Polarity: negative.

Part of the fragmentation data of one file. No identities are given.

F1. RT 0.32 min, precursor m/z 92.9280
strong (>30%): 92.9281
weak (<5%): 92.9077 92.9535 93.0206

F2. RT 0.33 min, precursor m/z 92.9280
strong (>30%): 92.9281
medium (5-30%): 93.0207
weak (<5%): 93.0097

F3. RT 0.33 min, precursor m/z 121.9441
strong (>30%): 61.9885 121.9442

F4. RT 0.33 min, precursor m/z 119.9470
strong (>30%): 61.9885 119.9471

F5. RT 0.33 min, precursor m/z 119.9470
strong (>30%): 61.9884 119.9471

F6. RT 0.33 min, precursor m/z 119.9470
strong (>30%): 61.9884 119.9470

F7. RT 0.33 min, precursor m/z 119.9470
strong (>30%): 61.9885 119.9471
weak (<5%): 93.0207

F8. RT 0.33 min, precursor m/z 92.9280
strong (>30%): 92.9281
weak (<5%): 92.9079 93.0207

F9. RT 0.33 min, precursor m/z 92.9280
strong (>30%): 92.9281
weak (<5%): 92.9078 93.0207

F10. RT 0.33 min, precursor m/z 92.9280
strong (>30%): 92.9281 93.0207
medium (5-30%): 93.0098

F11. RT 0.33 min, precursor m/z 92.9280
strong (>30%): 92.9280 93.0206
medium (5-30%): 93.0097

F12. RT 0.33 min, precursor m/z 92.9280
strong (>30%): 92.9281
weak (<5%): 92.9079 93.0207

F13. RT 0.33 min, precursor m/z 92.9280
strong (>30%): 92.9280
medium (5-30%): 93.0206

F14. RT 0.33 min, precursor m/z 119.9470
strong (>30%): 61.9885 119.9471
weak (<5%): 93.0207

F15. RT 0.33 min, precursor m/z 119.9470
strong (>30%): 61.9885 119.9471
weak (<5%): 93.0208

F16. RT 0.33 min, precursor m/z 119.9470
strong (>30%): 61.9884 119.9471

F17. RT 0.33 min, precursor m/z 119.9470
strong (>30%): 61.9885 119.9471

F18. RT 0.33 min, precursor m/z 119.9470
strong (>30%): 61.9884 119.9471
weak (<5%): 93.0206

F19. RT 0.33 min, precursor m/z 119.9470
strong (>30%): 61.9884 119.9471
weak (<5%): 93.0206

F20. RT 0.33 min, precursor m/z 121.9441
strong (>30%): 61.9885 121.9441

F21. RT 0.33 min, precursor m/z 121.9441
strong (>30%): 61.9885 121.9441

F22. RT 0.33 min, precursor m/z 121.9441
strong (>30%): 61.9885 121.9441

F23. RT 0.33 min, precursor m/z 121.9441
strong (>30%): 61.9885 121.9442

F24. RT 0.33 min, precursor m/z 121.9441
strong (>30%): 61.9884 121.9441

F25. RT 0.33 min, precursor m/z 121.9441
strong (>30%): 61.9885 121.9441
medium (5-30%): 78.0350

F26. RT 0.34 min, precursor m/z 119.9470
strong (>30%): 61.9884 119.9471

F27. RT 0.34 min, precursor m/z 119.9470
strong (>30%): 61.9884 119.9470
weak (<5%): 93.0205

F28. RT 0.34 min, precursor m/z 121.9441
strong (>30%): 119.9470 121.9441

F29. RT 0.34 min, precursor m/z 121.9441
strong (>30%): 61.9885 121.9441
weak (<5%): 63.9927

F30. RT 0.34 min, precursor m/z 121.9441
strong (>30%): 61.9884 121.9441

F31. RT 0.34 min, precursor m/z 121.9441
strong (>30%): 61.9884 121.9441

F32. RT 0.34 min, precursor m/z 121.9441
strong (>30%): 61.9885 121.9441

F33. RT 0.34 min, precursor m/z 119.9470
strong (>30%): 61.9884 119.9471

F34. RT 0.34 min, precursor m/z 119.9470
strong (>30%): 61.9884 119.9470
weak (<5%): 93.0206

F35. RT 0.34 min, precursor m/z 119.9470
strong (>30%): 61.9884 119.9471
weak (<5%): 93.0207

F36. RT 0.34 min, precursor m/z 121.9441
strong (>30%): 61.9885 121.9441

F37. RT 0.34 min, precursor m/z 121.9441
strong (>30%): 61.9885 121.9442

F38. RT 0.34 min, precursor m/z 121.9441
strong (>30%): 61.9884 121.9441

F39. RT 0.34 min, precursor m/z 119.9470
strong (>30%): 61.9884 119.9471

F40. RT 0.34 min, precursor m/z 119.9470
strong (>30%): 61.9884 119.9471

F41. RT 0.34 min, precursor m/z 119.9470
strong (>30%): 61.9885 119.9472
weak (<5%): 93.0208

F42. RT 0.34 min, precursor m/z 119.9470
strong (>30%): 61.9885 119.9472
weak (<5%): 93.0208

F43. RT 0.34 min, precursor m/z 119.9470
strong (>30%): 61.9885 119.9471
weak (<5%): 93.0207

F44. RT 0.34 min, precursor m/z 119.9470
strong (>30%): 61.9885 119.9471
weak (<5%): 93.0207

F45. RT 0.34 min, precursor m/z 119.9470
strong (>30%): 61.9885 119.9472
medium (5-30%): 93.0207

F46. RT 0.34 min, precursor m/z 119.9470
strong (>30%): 61.9884
medium (5-30%): 119.9469
weak (<5%): 93.0207

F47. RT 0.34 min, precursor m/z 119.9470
strong (>30%): 61.9884
medium (5-30%): 119.9471
weak (<5%): 93.0207

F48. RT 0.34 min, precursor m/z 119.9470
strong (>30%): 61.9884
medium (5-30%): 93.0207 119.9471

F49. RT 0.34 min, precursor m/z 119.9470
strong (>30%): 61.9884
medium (5-30%): 93.0207 119.9470

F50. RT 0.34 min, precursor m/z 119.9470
strong (>30%): 61.9885
medium (5-30%): 93.0207 119.9471

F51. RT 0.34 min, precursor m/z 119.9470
strong (>30%): 61.9884
medium (5-30%): 93.0207 119.9471
weak (<5%): 66.0098

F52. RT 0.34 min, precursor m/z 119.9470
strong (>30%): 61.9884
medium (5-30%): 93.0207 119.9470
weak (<5%): 66.0098

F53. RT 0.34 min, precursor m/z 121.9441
strong (>30%): 61.9885
medium (5-30%): 121.9441

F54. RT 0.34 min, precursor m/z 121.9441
strong (>30%): 61.9885
medium (5-30%): 121.9440

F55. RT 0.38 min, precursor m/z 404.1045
strong (>30%): 61.9885
medium (5-30%): 404.1044
weak (<5%): 146.9661 202.0788

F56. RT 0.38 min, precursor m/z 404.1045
strong (>30%): 61.9885
medium (5-30%): 202.0788 404.1046
weak (<5%): 146.9660

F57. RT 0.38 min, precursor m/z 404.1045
strong (>30%): 61.9884
medium (5-30%): 202.0788 404.1045
weak (<5%): 146.9660

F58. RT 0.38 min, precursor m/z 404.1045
strong (>30%): 61.9884
medium (5-30%): 202.0788 404.1045
weak (<5%): 146.9658

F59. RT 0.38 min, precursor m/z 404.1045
strong (>30%): 61.9885
medium (5-30%): 202.0788 404.1050

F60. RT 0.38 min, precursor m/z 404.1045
strong (>30%): 61.9885
medium (5-30%): 202.0788 404.1050

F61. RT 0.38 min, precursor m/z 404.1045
strong (>30%): 61.9884
medium (5-30%): 202.0788 404.1048

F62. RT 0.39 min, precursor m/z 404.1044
strong (>30%): 61.9885
medium (5-30%): 404.1051
weak (<5%): 146.9662 202.0788

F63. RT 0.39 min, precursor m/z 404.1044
strong (>30%): 61.9885
medium (5-30%): 146.9660 202.0788 404.1048

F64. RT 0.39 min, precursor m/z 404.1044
strong (>30%): 61.9884
medium (5-30%): 146.9660 202.0788 404.1046

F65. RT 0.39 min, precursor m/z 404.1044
strong (>30%): 61.9885
medium (5-30%): 404.1048
weak (<5%): 146.9661 202.0788

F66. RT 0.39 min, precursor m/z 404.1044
strong (>30%): 61.9884
medium (5-30%): 202.0788 404.1045
weak (<5%): 146.9660

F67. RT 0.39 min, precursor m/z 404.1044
strong (>30%): 61.9884
medium (5-30%): 146.9660 202.0788 404.1048

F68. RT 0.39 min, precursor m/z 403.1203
strong (>30%): 403.1204

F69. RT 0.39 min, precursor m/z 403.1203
strong (>30%): 61.9884
medium (5-30%): 146.9659
weak (<5%): 202.0788 403.1208

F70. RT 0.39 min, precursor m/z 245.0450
strong (>30%): 61.9884
medium (5-30%): 245.0440

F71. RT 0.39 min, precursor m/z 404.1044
strong (>30%): 61.9884
medium (5-30%): 404.1044
weak (<5%): 146.9659 148.9702 202.0788

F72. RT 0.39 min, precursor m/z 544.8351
strong (>30%): 544.8351

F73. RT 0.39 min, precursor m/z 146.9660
strong (>30%): 146.9660
weak (<5%): 133.0142

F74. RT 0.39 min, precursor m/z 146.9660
strong (>30%): 61.9884
medium (5-30%): 146.9659

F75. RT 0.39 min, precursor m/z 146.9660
strong (>30%): 61.9885
medium (5-30%): 146.9661

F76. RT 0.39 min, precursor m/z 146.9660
strong (>30%): 61.9885
medium (5-30%): 146.9661

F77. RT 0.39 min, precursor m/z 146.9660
strong (>30%): 61.9884
medium (5-30%): 146.9659

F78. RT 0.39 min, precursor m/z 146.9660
strong (>30%): 61.9885
medium (5-30%): 59.0139 146.9661

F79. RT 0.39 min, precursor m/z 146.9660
strong (>30%): 61.9885
medium (5-30%): 146.9662
weak (<5%): 59.0139

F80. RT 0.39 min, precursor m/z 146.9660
strong (>30%): 61.9885
medium (5-30%): 146.9660
weak (<5%): 59.0139

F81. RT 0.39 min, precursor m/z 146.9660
strong (>30%): 61.9885
medium (5-30%): 146.9662
weak (<5%): 59.0139

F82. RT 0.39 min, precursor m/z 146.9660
strong (>30%): 61.9885
medium (5-30%): 146.9660
weak (<5%): 59.0139

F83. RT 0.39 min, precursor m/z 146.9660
strong (>30%): 61.9884
medium (5-30%): 146.9659
weak (<5%): 59.0139 119.0238

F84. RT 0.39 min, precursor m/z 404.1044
strong (>30%): 146.9660 404.1044
medium (5-30%): 231.9435 316.9212
weak (<5%): 145.9631 245.0451

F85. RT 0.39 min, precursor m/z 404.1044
strong (>30%): 61.9885
medium (5-30%): 202.0788

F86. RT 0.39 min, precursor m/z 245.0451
strong (>30%): 231.9435
medium (5-30%): 245.0451
weak (<5%): 233.9475

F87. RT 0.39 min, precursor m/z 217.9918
strong (>30%): 146.9660
medium (5-30%): 119.9471 133.0143 146.0459 202.0788
weak (<5%): 103.0037 121.9441 145.9631 203.0821 217.9918

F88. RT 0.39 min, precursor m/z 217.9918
strong (>30%): 133.0143
medium (5-30%): 115.0037 174.0771 202.0788 217.9928

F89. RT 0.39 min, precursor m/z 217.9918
strong (>30%): 133.0145
medium (5-30%): 115.0038 160.0616 217.9920

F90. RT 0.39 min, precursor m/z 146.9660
strong (>30%): 61.9885
medium (5-30%): 146.9662

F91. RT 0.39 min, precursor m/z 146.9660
strong (>30%): 61.9884
medium (5-30%): 146.9659

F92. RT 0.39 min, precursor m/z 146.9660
strong (>30%): 61.9884
medium (5-30%): 146.9660

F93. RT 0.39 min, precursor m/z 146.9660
strong (>30%): 61.9884
medium (5-30%): 146.9660

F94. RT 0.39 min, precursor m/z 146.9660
strong (>30%): 61.9884
medium (5-30%): 146.9660

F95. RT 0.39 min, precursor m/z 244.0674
strong (>30%): 61.9884
medium (5-30%): 202.0788
weak (<5%): 160.0615

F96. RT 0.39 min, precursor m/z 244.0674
strong (>30%): 61.9884
medium (5-30%): 202.0788

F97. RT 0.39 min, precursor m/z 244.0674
strong (>30%): 61.9884
medium (5-30%): 160.0615 202.0788

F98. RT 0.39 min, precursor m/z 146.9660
strong (>30%): 61.9885
medium (5-30%): 146.9661

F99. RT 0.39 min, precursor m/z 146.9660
strong (>30%): 61.9884
medium (5-30%): 146.9660

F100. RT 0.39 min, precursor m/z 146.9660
strong (>30%): 61.9884
medium (5-30%): 146.9660
